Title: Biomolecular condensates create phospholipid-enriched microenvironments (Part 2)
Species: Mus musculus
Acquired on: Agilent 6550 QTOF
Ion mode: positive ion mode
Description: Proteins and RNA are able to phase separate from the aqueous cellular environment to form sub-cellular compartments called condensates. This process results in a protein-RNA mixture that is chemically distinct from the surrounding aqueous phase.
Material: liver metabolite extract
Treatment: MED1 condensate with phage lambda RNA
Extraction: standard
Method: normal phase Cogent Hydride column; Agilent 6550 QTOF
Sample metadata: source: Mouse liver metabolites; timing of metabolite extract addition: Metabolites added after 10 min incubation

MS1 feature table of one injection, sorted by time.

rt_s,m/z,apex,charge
70,211.1,3.5e4,-
70,259.2,3.3e4,-
70,232.2,2.9e4,-
70,383.3,2.9e4,-
70,397.4,2.7e4,1
70,267.2,2.5e4,-
70,229.2,2.5e4,-
70,411.4,2.4e4,1
70,155.1,1.8e4,-
70,412.4,1.8e4,-
70,314.2,1.7e4,-
70,356.3,1.7e4,-
70,335.2,1.6e4,-
70,260.2,1.6e4,-
70,323.3,1.5e4,-
70,316.3,1.5e4,-
70,244.2,1.5e4,-
70,214.1,1.2e4,-
70,188.1,1.2e4,-
70,114.1,1.0e4,-
70,235.2,9.9e3,-
70,393.4,8.0e3,-
71,383.4,3.6e4,1
71,239.2,3.1e4,-
71,215.1,2.8e4,-
71,274.2,2.8e4,-
71,385.3,2.7e4,-
71,259.2,2.5e4,-
71,397.3,2.5e4,1
71,414.4,2.3e4,-
71,398.4,2.2e4,-
71,265.2,2.1e4,-
71,482.4,1.9e4,-
71,428.4,1.9e4,-
71,241.1,1.9e4,-
71,121.1,1.8e4,-
71,337.3,1.6e4,-
71,453.4,1.6e4,-
71,183.1,1.6e4,-
71,151.1,1.5e4,-
